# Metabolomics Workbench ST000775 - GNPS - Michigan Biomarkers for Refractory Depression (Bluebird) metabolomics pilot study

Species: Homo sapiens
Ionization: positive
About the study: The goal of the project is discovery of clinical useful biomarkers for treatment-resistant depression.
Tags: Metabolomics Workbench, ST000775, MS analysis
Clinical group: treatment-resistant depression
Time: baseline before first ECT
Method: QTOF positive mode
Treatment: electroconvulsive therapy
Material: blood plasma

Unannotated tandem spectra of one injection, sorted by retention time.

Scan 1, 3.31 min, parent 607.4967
195.030 ... 2
217.017 ... 3
323.228 ... 100
341.236 ... 14
367.290 ... 6
413.262 ... 3
413.277 ... 2
547.249 ... 8
549.335 ... 2
549.372 ... 4
607.498 ... 70

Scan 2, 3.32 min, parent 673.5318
195.036 ... 1
253.096 ... 3
315.225 ... 2
329.241 ... 100
367.278 ... 14
389.259 ... 5
560.055 ... 1
613.508 ... 5
614.540 ... 2
631.483 ... 1
631.523 ... 1
673.531 ... 57

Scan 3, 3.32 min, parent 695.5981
59.062 ... 6
217.020 ... 22
326.941 ... 2
329.249 ... 6
350.311 ... 6
351.309 ... 100
411.039 ... 31
411.082 ... 2
429.035 ... 4
580.539 ... 40
635.373 ... 5
635.446 ... 6
635.469 ... 4
635.515 ... 2

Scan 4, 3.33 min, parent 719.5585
184.074 ... 8
185.069 ... 2
314.992 ... 2
525.220 ... 11
599.248 ... 4
617.140 ... 5
659.301 ... 9
719.564 ... 100

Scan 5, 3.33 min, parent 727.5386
309.209 ... 17
323.226 ... 22
327.212 ... 1
327.226 ... 4
341.241 ... 6
383.250 ... 11
443.203 ... 1
443.271 ... 19
607.501 ... 25
667.516 ... 100
668.497 ... 1
668.533 ... 1
685.523 ... 3
727.549 ... 4

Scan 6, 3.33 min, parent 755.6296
217.016 ... 66
329.249 ... 32
410.327 ... 6
411.043 ... 100
411.074 ... 17
411.246 ... 53
443.237 ... 8
471.254 ... 20
669.471 ... 5
695.290 ... 8
695.304 ... 19
695.435 ... 8
695.513 ... 59
697.472 ... 8

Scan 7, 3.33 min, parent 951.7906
309.213 ... 4
323.226 ... 5
341.240 ... 2
383.246 ... 1
383.270 ... 1
607.476 ... 6
607.501 ... 10
609.505 ... 2
667.519 ... 100
667.607 ... 2
685.521 ... 3
685.557 ... 2
891.761 ... 7
891.782 ... 2

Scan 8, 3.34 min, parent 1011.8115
309.209 ... 7
323.238 ... 2
383.254 ... 3
443.008 ... 2
667.516 ... 100
727.465 ... 4
727.539 ... 12
949.734 ... 2
951.623 ... 2
951.704 ... 5
951.740 ... 2
951.764 ... 2
951.793 ... 6
1011.806 ... 88

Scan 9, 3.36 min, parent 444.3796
59.063 ... 78
100.112 ... 2
250.182 ... 2
309.208 ... 2
310.214 ... 4
323.228 ... 4
324.229 ... 16
342.238 ... 3
384.245 ... 2
384.260 ... 1
402.252 ... 1
427.376 ... 2
444.377 ... 100

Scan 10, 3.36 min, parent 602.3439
81.020 ... 2
178.122 ... 2
217.018 ... 30
219.176 ... 3
220.170 ... 3
221.174 ... 17
250.178 ... 16
266.172 ... 6
294.160 ... 2
362.311 ... 5
408.309 ... 20
444.239 ... 2
482.217 ... 7
602.352 ... 100

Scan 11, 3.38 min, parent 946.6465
384.178 ... 1
602.359 ... 100
602.394 ... 10
886.463 ... 15
946.660 ... 2

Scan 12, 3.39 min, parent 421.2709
112.998 ... 26
169.027 ... 100
195.034 ... 10
198.965 ... 20
214.950 ... 5
227.044 ... 7
257.002 ... 32
258.998 ... 6
275.011 ... 8
275.889 ... 10
300.995 ... 6
326.028 ... 9
338.967 ... 9
421.277 ... 30

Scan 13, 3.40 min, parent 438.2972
89.059 ... 1
95.085 ... 1
113.001 ... 11
133.083 ... 2
169.026 ... 74
239.149 ... 8
421.269 ... 100
421.345 ... 4
421.365 ... 2
438.296 ... 16

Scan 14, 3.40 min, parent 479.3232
59.063 ... 40
116.966 ... 1
116.983 ... 1
177.083 ... 3
195.038 ... 4
258.971 ... 1
314.993 ... 7
323.225 ... 2
375.116 ... 2
396.989 ... 5
443.358 ... 3
461.379 ... 8
461.403 ... 5
479.324 ... 100

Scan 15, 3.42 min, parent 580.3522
100.112 ... 5
116.969 ... 12
134.980 ... 3
184.070 ... 1
195.036 ... 100
226.103 ... 1
536.203 ... 2
562.484 ... 10
580.355 ... 26

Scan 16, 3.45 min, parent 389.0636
116.968 ... 30
134.978 ... 4
152.989 ... 2
195.036 ... 100
329.005 ... 1
371.054 ... 21
389.064 ... 8

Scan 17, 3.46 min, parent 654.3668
165.031 ... 1
297.125 ... 1
353.187 ... 7
525.214 ... 3
581.274 ... 16
637.338 ... 100
654.364 ... 14

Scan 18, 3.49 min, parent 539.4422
55.058 ... 1
59.063 ... 34
195.031 ... 2
195.041 ... 5
208.033 ... 1
414.960 ... 2
459.321 ... 2
479.169 ... 3
479.209 ... 1
481.224 ... 2
498.308 ... 2
521.351 ... 3
522.381 ... 2
539.441 ... 100

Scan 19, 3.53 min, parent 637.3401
133.086 ... 2
165.034 ... 3
195.033 ... 2
353.189 ... 9
353.214 ... 2
393.078 ... 2
525.165 ... 1
525.201 ... 2
525.224 ... 3
533.006 ... 1
581.260 ... 15
581.298 ... 3
628.945 ... 3
637.336 ... 100

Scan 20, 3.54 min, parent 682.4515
59.063 ... 11
191.109 ... 1
195.038 ... 3
371.049 ... 3
581.266 ... 2
608.257 ... 2
608.294 ... 3
609.384 ... 6
619.457 ... 2
637.336 ... 20
665.355 ... 2
665.433 ... 7
665.468 ... 13
682.454 ... 100

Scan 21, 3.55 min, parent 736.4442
100.112 ... 2
184.073 ... 1
495.191 ... 2
525.234 ... 2
581.262 ... 2
581.281 ... 3
607.323 ... 3
618.175 ... 4
618.196 ... 1
631.161 ... 1
637.336 ... 39
676.369 ... 10
704.471 ... 1
736.447 ... 100

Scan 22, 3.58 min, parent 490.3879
83.087 ... 14
100.114 ... 100
131.067 ... 3
195.037 ... 6
455.341 ... 62
472.431 ... 10
473.293 ... 19

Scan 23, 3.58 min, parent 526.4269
89.061 ... 9
133.085 ... 8
177.111 ... 3
181.132 ... 1
327.171 ... 2
327.202 ... 32
376.991 ... 1
406.217 ... 2
409.338 ... 2
415.044 ... 3
509.355 ... 2
509.411 ... 11
509.450 ... 4
526.431 ... 100

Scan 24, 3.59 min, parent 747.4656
276.095 ... 22
382.134 ... 10
400.146 ... 7
438.193 ... 7
456.195 ... 6
506.196 ... 41
544.248 ... 14
562.249 ... 41
600.291 ... 13
618.320 ... 100
674.357 ... 9
674.382 ... 35
730.439 ... 19
747.470 ... 65

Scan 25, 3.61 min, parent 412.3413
100.113 ... 17
146.874 ... 5
148.884 ... 5
217.017 ... 13
218.017 ... 8
227.203 ... 74
232.984 ... 39
250.994 ... 9
293.003 ... 37
300.255 ... 100
311.008 ... 12
352.038 ... 18
356.228 ... 6
412.346 ... 23

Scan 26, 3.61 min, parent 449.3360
59.063 ... 100
116.971 ... 4
147.134 ... 3
195.039 ... 6
232.979 ... 5
243.026 ... 3
254.988 ... 6
279.231 ... 17
279.251 ... 10
301.072 ... 5
350.089 ... 5
367.285 ... 6
414.327 ... 4
431.387 ... 12

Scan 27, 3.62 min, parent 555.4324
59.063 ... 23
223.064 ... 12
266.995 ... 23
268.015 ... 13
355.055 ... 9
355.073 ... 15
356.062 ... 34
356.089 ... 14
371.103 ... 37
372.099 ... 58
391.020 ... 18
497.276 ... 13
538.166 ... 9
555.436 ... 100

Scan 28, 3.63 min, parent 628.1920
207.030 ... 9
223.061 ... 22
266.998 ... 11
281.051 ... 26
297.081 ... 17
341.019 ... 20
355.071 ... 94
371.099 ... 100
429.086 ... 23
435.385 ... 49
445.121 ... 13
611.179 ... 8
611.485 ... 8
628.193 ... 63

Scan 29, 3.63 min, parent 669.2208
59.063 ... 56
184.079 ... 17
195.032 ... 18
279.106 ... 3
279.997 ... 12
349.039 ... 7
413.146 ... 7
416.283 ... 4
440.981 ... 26
609.056 ... 13
617.987 ... 4
618.013 ... 9
652.376 ... 14
669.224 ... 100

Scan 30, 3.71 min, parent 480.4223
89.060 ... 8
133.089 ... 7
207.035 ... 8
223.063 ... 17
239.146 ... 8
281.049 ... 16
286.308 ... 7
297.085 ... 12
299.061 ... 5
371.107 ... 7
445.371 ... 10
463.127 ... 11
463.395 ... 100
480.423 ... 79
